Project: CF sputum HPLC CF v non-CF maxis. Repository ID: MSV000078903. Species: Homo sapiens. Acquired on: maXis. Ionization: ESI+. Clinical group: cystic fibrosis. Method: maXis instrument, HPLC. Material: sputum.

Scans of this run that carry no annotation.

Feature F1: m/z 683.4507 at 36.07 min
mz,norm. int.
177.1158,28
226.9516,59
265.9650,31
287.2014,35
291.1739,32
292.2299,31
293.2343,29
318.0961,25
330.8430,31
341.1927,31
368.8861,34
371.2228,34
389.2720,43
393.4055,31
411.0956,66
413.0822,34
431.0981,29
452.8219,32
466.3237,31
487.2779,86
489.3000,31
543.4939,31
546.2310,32
546.3516,100
547.3621,34
548.3571,28
619.4195,31
666.3167,32
679.5140,35
680.4593,23

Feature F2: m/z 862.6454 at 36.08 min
mz,norm. int.
145.0460,3
171.1446,3
256.2602,3
264.2687,47
265.2720,14
282.2784,8
430.9207,2
491.5035,3
502.4980,17
503.4998,10
504.5013,2
505.5089,3
520.5087,100
521.5117,48
522.5170,9
538.5380,3
539.5213,2
682.5637,3
683.5561,2
725.5548,3
792.5960,2
844.6208,8
845.6163,6
846.6127,3

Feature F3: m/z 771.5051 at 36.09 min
mz,norm. int.
120.9645,5
121.0695,3
125.0031,6
133.0869,4
143.9975,4
145.9989,3
146.9782,5
158.9629,3
159.9649,3
164.0096,8
165.0028,3
177.1137,6
184.0735,100
185.0761,4
186.0791,3
196.8453,3
226.9534,25
227.9560,3
228.9584,3
281.3053,4
294.9362,4
318.2541,3
336.2457,4
337.2654,3
341.1963,3
362.9298,16
430.9201,7
442.2693,3
443.2566,3
530.3555,3
566.8774,3
629.5295,3
666.5064,3
688.9683,3
767.5645,3
768.5642,3

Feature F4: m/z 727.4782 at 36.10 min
mz,norm. int.
129.0750,14
133.0859,10
135.0006,12
146.9801,19
184.0745,100
185.0699,20
209.1199,10
211.1376,11
216.0622,13
217.1185,10
226.9498,29
236.1344,10
244.1661,11
248.2182,15
255.2300,10
279.2683,20
303.2170,10
331.1684,11
337.2768,24
338.2671,12
340.1211,13
361.2659,10
363.2878,75
364.2574,17
364.2859,20
390.2852,35
411.1045,11
469.9369,14
542.4836,61
544.4981,20
546.3666,13
658.4572,12
666.4896,55
667.4791,49
706.1859,13
725.5515,58

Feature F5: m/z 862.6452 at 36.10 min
mz,norm. int.
121.1023,3
252.2628,2
264.2691,54
265.2749,9
282.2827,7
430.9146,3
490.4980,2
491.5028,2
502.5011,18
503.4964,4
504.5041,3
520.5083,100
521.5115,38
522.5134,10
538.5215,4
539.5222,3
610.9183,2
667.4922,2
683.5679,2
684.5635,3
725.5548,3
726.5550,2
844.6172,9
845.6187,3

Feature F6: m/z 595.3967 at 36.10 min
mz,norm. int.
104.1066,63
115.0846,25
146.9782,29
158.9644,27
171.0614,29
184.0735,25
191.0587,32
226.9489,41
244.1292,21
253.0432,32
299.9095,26
311.2492,29
319.2190,21
342.3062,27
360.2954,37
415.3642,26
469.2562,29
490.3322,29
509.2835,30
592.4117,100
593.4284,22

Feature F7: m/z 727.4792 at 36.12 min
mz,norm. int.
117.0693,12
133.0878,11
146.9783,11
158.9646,11
175.0419,13
175.0942,10
177.1128,25
184.0725,100
200.9642,14
204.1019,11
217.9073,11
226.9501,18
239.1507,13
249.1525,11
249.2153,12
282.9885,12
305.2769,11
317.8960,11
318.2470,11
320.1402,12
328.9039,13
329.1960,11
337.2722,17
338.2771,11
339.2840,18
363.2864,44
364.2612,14
411.0844,12
411.1166,11
542.4890,35
543.4994,21
546.3734,10
666.4830,67
666.7239,11
667.4873,14
725.5591,37

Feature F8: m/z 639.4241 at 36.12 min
mz,norm. int.
121.0126,45
134.0874,48
157.1237,59
160.9698,48
162.1347,57
166.0977,57
170.1162,55
200.0999,50
201.0939,45
209.1142,55
226.9532,100
229.1450,45
242.9250,45
282.2733,48
286.2823,55
293.2401,67
300.9710,69
309.1414,52
318.2470,50
349.1821,48
357.3385,45
357.3693,50
362.2719,45
365.1421,64
430.2935,45
430.9206,48
430.9659,62
546.3434,52
569.5930,45
574.3383,50
583.4101,36
635.4496,45
636.4327,52
637.4458,33

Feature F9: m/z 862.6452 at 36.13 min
mz,norm. int.
226.9514,5
247.2378,2
252.2647,2
264.2675,46
265.2706,12
282.2742,5
283.2842,3
490.4920,6
502.4971,20
503.4995,5
504.5130,4
520.2672,2
520.5073,100
521.5126,28
522.5137,10
538.5262,3
844.6151,8
845.6073,3

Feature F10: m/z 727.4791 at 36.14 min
mz,norm. int.
94.0409,10
133.0825,14
135.1161,10
146.9784,9
148.0867,8
178.1117,9
184.0735,100
186.0737,8
219.1269,9
221.1386,9
226.9580,13
247.2107,9
256.1393,11
274.2230,10
279.2684,8
294.9496,8
337.2680,27
338.2813,9
363.2920,14
364.2537,13
364.2950,17
364.3523,8
392.2943,9
427.2841,9
522.2462,8
526.2676,8
527.3335,10
542.4854,46
543.4959,15
586.5231,9
658.4930,15
666.4849,68
667.4808,25
716.6324,10
724.9882,10
725.5629,45

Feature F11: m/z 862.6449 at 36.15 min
mz,norm. int.
256.2642,2
264.2690,45
265.2727,15
266.2758,2
282.2775,12
283.2752,2
490.4969,3
502.4956,18
503.5002,10
504.5144,2
520.3752,3
520.5067,100
521.5121,44
522.5169,11
523.5177,2
538.5209,2
539.5161,4
682.5627,3
844.6108,7
845.6205,4
846.6129,2

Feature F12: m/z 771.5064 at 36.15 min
mz,norm. int.
104.0920,3
125.0004,3
133.0833,3
158.9669,3
164.0090,8
175.0866,3
177.1128,4
184.0741,100
185.0764,6
186.0780,5
188.1051,4
192.1761,3
226.9512,23
227.9458,3
291.2587,5
293.2878,3
294.9432,6
353.0864,3
362.9276,10
362.9799,3
373.2473,3
378.9079,3
387.2115,3
404.1165,3
430.9158,6
487.2730,3
582.3083,3
606.5724,3
610.8300,3
628.5350,3
629.5509,3
632.5652,3
636.8788,4
708.4909,6
725.5126,3
731.5486,3

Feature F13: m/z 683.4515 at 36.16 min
mz,norm. int.
133.0887,78
166.0925,72
177.1048,69
178.1169,63
184.0749,59
223.1476,66
226.9538,53
247.2012,66
277.2321,78
285.1564,66
292.2352,75
293.2366,88
299.1044,72
300.1721,59
305.2421,75
306.9256,66
342.2216,69
365.1343,69
401.2319,66
403.2455,59
411.0969,44
487.2915,59
524.2653,66
546.3494,100
620.3939,56
623.2996,63
679.7626,63
680.4789,59

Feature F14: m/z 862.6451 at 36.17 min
mz,norm. int.
184.8715,2
247.2402,2
252.2691,6
264.0166,2
264.2682,48
265.2731,9
266.2771,2
282.2774,9
490.4943,4
502.4981,18
503.5010,9
504.5064,3
520.5090,100
521.5125,36
522.5142,8
538.5137,3
539.5118,2
682.5615,4
683.5689,3
844.6172,9
846.6332,3

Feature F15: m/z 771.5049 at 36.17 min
mz,norm. int.
120.9657,3
158.9724,3
164.0077,25
182.0119,4
184.0735,100
185.0801,4
191.1013,3
226.1991,3
226.9502,37
242.9219,4
247.2049,3
268.1808,3
279.1553,3
291.2329,4
293.2332,3
294.9414,8
333.2520,3
339.2893,3
362.9289,12
365.3015,3
385.2714,4
430.9239,15
431.9194,4
461.2243,3
498.8949,2
566.8827,2
596.3671,3
627.5460,3
725.4871,2
731.5035,5

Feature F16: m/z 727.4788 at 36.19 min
mz,norm. int.
131.0703,11
133.0863,23
134.0909,11
138.0506,11
146.9834,12
147.9875,11
155.0060,12
158.9639,11
177.1128,10
184.0721,100
185.0771,15
211.1224,10
219.1799,11
226.9520,10
247.2075,11
270.1673,10
279.2681,12
291.1331,11
292.2278,12
337.2770,19
338.2802,10
363.2897,33
363.3246,10
364.2855,18
390.2748,10
542.4882,61
543.4919,16
642.0167,12
666.4797,65
667.4857,51
668.4920,23
669.8160,11
725.5502,30

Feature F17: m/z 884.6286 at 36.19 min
mz,norm. int.
353.0938,92
362.9186,88
430.9070,79
474.9469,67
491.2307,100
498.9081,79
608.7777,79
725.5616,96
816.3260,92
820.5121,79
865.5626,83

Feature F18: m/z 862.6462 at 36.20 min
mz,norm. int.
211.2153,2
252.2725,4
264.2681,51
265.2710,8
266.2697,2
282.2799,9
283.2823,3
490.4980,4
502.4982,22
503.5052,5
504.5184,3
520.5079,100
521.5131,34
522.5153,5
538.5233,2
682.5654,2
725.5652,2
844.6177,6
845.6180,4

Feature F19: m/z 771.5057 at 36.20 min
mz,norm. int.
104.1041,9
111.1169,5
117.0929,4
120.9691,4
125.0002,7
143.9069,4
143.9522,5
158.9651,7
164.0104,4
165.0258,5
184.0730,100
184.1181,4
185.0738,15
212.1409,5
226.9513,41
227.9540,7
257.1075,5
291.2349,4
294.9353,12
362.9252,20
363.9267,6
364.9371,3
373.2307,4
415.2710,4
428.1228,4
430.9126,9
431.9271,4
561.5034,4
566.8858,4
605.5485,4
627.5473,5
630.4628,4
666.4910,5
669.4404,4
759.5518,4
768.5525,7

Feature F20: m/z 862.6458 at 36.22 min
mz,norm. int.
226.9562,3
253.2717,3
256.2640,3
264.2684,40
265.2704,10
282.2789,7
491.4899,2
502.4962,14
503.4974,5
504.5052,3
520.5082,100
521.5131,38
522.5187,9
683.5574,2
725.5457,4
844.6099,4
846.6327,2

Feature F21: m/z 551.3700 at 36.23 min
mz,norm. int.
111.0398,68
115.0730,62
149.0220,76
149.1312,65
161.0933,79
166.0566,59
184.0686,41
210.0005,62
211.0563,56
226.9562,68
227.1968,88
233.1073,56
244.1318,82
255.0712,56
262.2622,62
265.9681,56
267.1952,59
270.2762,82
309.2690,44
310.2794,59
327.9670,71
379.1644,47
384.8948,56
425.2070,100
490.5654,59
506.4115,74
548.3909,97
548.7996,65
549.3400,56
549.3810,47

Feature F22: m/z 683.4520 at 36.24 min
mz,norm. int.
63.0022,50
129.0659,45
131.0634,48
133.0870,45
158.9645,37
175.0975,36
176.1034,45
194.1266,39
223.1445,39
226.9522,55
226.9801,34
228.9643,43
247.2075,39
250.2563,32
284.1768,36
291.2271,45
292.2306,32
305.1760,36
319.2620,34
350.2378,34
362.9209,25
419.1684,27
486.2506,34
487.2758,100
544.3513,34
546.3495,48
547.3475,77
618.0195,34
679.4772,34
681.8892,34

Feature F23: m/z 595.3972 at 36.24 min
mz,norm. int.
104.1045,57
115.0879,48
129.9890,86
133.0844,45
136.0629,48
158.9608,100
165.0921,64
166.0642,52
177.9789,45
184.0722,36
210.9783,52
216.9221,55
226.9471,69
247.2105,52
254.2811,50
268.2719,52
287.1405,52
291.1465,45
292.2331,52
301.1536,45
319.2264,62
326.2589,52
353.2131,55
367.3219,57
377.1990,45
458.2827,45
510.2753,45
537.3115,36
592.4116,86
593.4085,45

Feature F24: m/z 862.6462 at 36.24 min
mz,norm. int.
145.0563,3
247.2395,2
252.2686,3
256.2654,3
264.2679,55
265.2716,17
266.2704,3
282.2802,7
283.2827,3
490.5052,7
491.5017,5
502.4984,26
503.4960,11
504.5078,5
520.5080,100
521.5129,48
522.5172,8
538.5242,3
667.4935,2
682.5656,3
725.5647,2
727.4684,2
844.6083,8
845.6140,3
846.6201,2

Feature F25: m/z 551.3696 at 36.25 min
mz,norm. int.
115.9650,67
120.9666,67
145.0970,78
164.0086,56
185.9950,81
200.0969,70
232.1975,81
240.2365,74
271.1622,48
287.1457,56
290.2686,70
292.2501,89
298.3140,100
309.2781,67
343.3036,78
362.9303,96
405.0159,93
442.2315,70
507.2672,56
521.6962,70
543.4703,89
548.3524,74
548.4044,63

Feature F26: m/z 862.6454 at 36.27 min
mz,norm. int.
252.2705,4
264.2688,51
265.2721,10
266.2828,3
282.2769,10
283.2816,2
324.2977,3
491.5030,4
502.4990,16
503.5024,6
504.5099,5
520.5085,100
521.5125,42
522.5129,6
523.5125,2
538.5234,5
682.5634,3
683.5549,4
729.4839,2
844.6181,6
845.6263,4

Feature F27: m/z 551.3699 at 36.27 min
mz,norm. int.
115.9662,35
120.9661,40
137.0457,42
138.0132,44
140.0856,35
147.0771,36
167.1061,40
184.0758,35
217.1244,44
230.9240,36
243.1203,49
254.2812,38
264.2784,36
270.2787,100
293.1618,44
356.2914,45
365.3510,36
445.2596,36
446.0319,44
489.2909,42
495.2924,31
509.2431,36
511.2898,47
511.6103,36
532.9684,35
548.3857,36
549.3727,36

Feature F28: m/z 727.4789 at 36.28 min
mz,norm. int.
117.0886,6
122.0624,5
133.0828,12
142.0502,7
146.9818,10
184.0453,6
184.0730,100
185.0770,6
188.9731,6
195.1196,5
204.0820,6
216.9193,5
226.9502,15
239.1603,6
261.2586,6
291.3061,6
317.2546,7
336.2492,5
337.2704,13
363.2930,14
364.2887,10
455.2151,6
542.4892,34
543.4955,21
585.5339,7
666.4847,61
667.4846,33
668.4865,6
723.5088,6
724.7821,6
725.5557,27

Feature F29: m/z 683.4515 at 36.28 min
mz,norm. int.
106.9531,23
121.0651,32
133.0859,100
134.0874,28
135.0930,27
177.1151,18
179.0734,23
184.0668,39
186.0872,23
221.1445,24
226.9528,51
248.2088,41
265.1614,32
271.0011,29
273.2115,27
275.2263,23
292.2296,23
336.2580,30
338.1440,23
362.9229,23
375.1940,26
398.2507,26
405.2361,24
410.8464,29
487.2816,24
545.3585,27
546.3561,22
616.4761,16
648.3187,23

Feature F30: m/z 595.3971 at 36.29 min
mz,norm. int.
104.1065,88
105.1147,54
109.1000,38
115.0867,56
116.0904,50
119.0848,38
174.9356,38
184.0694,34
200.9487,32
261.0883,38
279.0723,42
292.2332,42
301.1438,42
319.2277,64
323.2654,100
324.2474,56
326.2051,50
327.2797,42
341.2802,66
351.2963,58
371.3261,40
379.3181,40
391.2985,38
404.2402,38
437.1872,42
454.2104,44
466.2333,52
491.0895,50
524.2756,28
526.2875,72
537.2858,44
537.5311,38
576.5748,46
581.3777,40
592.4073,84
593.4100,32

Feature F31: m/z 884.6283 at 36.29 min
mz,norm. int.
177.1127,100
226.9487,77
294.9379,77
335.1346,73
362.9325,65
404.9373,81
419.1816,73
430.9133,88
474.9396,54
537.3191,85
544.3468,77
545.1682,92
546.3415,73
634.8982,100
818.6223,77

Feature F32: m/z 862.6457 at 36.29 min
mz,norm. int.
252.2690,4
264.2684,50
265.2716,4
282.2802,7
283.2775,4
301.1537,2
502.4967,10
503.5037,6
504.5040,3
520.5081,100
521.5116,31
522.5120,9
538.5231,3
682.5674,4
844.6235,4
845.6203,3
846.6189,3

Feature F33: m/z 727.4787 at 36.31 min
mz,norm. int.
131.0680,16
133.0864,18
146.9819,23
171.0847,11
177.1116,10
184.0733,98
184.1099,11
190.1227,10
209.1174,22
226.9529,25
248.2118,21
279.2720,10
291.2288,38
292.2303,11
317.2510,12
337.2714,24
363.2922,13
364.2601,14
520.5027,17
542.4933,40
543.4921,27
594.2665,11
666.4797,100
667.4807,38
715.8231,10
725.4189,11
725.5546,37

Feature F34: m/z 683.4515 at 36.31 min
mz,norm. int.
133.0832,80
165.0947,77
167.1035,63
177.1117,100
181.1251,73
194.1294,87
206.0549,63
209.1198,83
223.1505,80
236.1312,73
247.2067,57
248.2059,77
274.2212,87
290.2516,83
325.2076,83
325.2757,70
343.2336,63
355.2300,80
387.2503,73
404.2521,73
430.8955,67
568.1322,70
614.4267,67
641.2961,63
679.5446,70
680.3586,63
681.4065,80
681.8996,67

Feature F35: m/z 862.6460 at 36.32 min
mz,norm. int.
226.9488,7
239.2392,2
252.2651,3
264.2684,55
265.2716,10
282.2770,11
283.2846,2
490.4950,4
491.4988,3
502.4983,21
503.4976,8
504.5133,2
520.5093,100
521.5106,46
522.5159,7
538.5198,3
682.5677,3
683.5560,2
725.5463,3
844.6130,9
845.6100,4
847.6580,3

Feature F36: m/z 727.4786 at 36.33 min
mz,norm. int.
97.9225,8
104.1082,7
133.0838,13
164.0134,8
184.0742,100
188.1904,8
192.0410,8
209.1199,7
217.1946,8
226.9502,21
287.1406,8
290.2477,7
293.2332,7
337.2715,17
363.2847,13
419.1612,7
421.3009,7
430.9286,7
466.2290,8
474.9582,9
526.2990,12
542.4871,29
543.4886,21
544.4721,8
546.3479,9
548.2781,9
586.5161,9
593.3656,8
666.4770,69
667.4922,29
668.4968,9
725.5464,26

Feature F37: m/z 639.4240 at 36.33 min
mz,norm. int.
104.1061,30
113.0706,28
115.0873,100
116.0711,28
131.0731,24
133.0829,34
134.0897,57
158.9632,28
165.0935,26
181.0797,25
226.9496,66
227.9454,30
244.1349,28
257.1361,29
281.0919,28
283.2694,29
286.1342,25
301.1445,47
306.2742,25
310.1908,28
319.2195,26
333.2955,26
351.1314,26
352.2932,39
361.2621,32
365.1323,25
366.2749,26
368.3057,29
369.3091,86
387.3278,45
430.9163,29
461.2115,30
523.3506,26
528.6672,25
562.4034,32
637.3455,24

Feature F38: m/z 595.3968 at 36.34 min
mz,norm. int.
104.1069,44
113.0706,11
115.0867,100
116.0705,15
116.0920,29
121.1023,9
124.9990,10
125.1369,10
133.0984,18
139.0920,10
141.0635,21
159.0793,19
209.1901,42
226.9540,18
282.2798,9
293.2351,9
305.2579,40
308.2943,18
323.2704,97
324.2608,33
325.2584,9
333.2919,9
341.2776,69
342.2811,55
351.2997,19
359.2921,15
369.3077,10
370.2938,12
370.3217,13
371.3266,32
372.3320,11
464.4407,11
465.2302,16
469.2346,9
526.2826,17
592.4186,11

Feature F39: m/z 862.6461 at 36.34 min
mz,norm. int.
264.2679,64
265.2692,12
282.2789,6
298.2774,2
490.5041,2
502.4998,17
503.5009,10
504.3154,3
504.5071,2
505.5103,3
520.5085,100
521.5114,44
522.5122,16
538.5212,3
682.5776,3
844.6041,10
845.6122,3

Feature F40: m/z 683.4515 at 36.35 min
mz,norm. int.
104.1041,44
133.0858,62
134.0885,49
142.0597,36
145.1042,53
147.1036,36
159.1010,40
185.0716,44
209.1199,36
221.1445,40
223.1505,44
226.8813,44
226.9539,100
250.2533,42
256.1646,40
265.1679,45
266.1627,36
274.2180,42
291.2297,53
364.9292,40
366.8916,38
379.2407,36
394.7432,47
402.3677,42
459.2580,42
500.4297,36
546.3612,71
554.8522,42
644.4166,42
680.7737,38
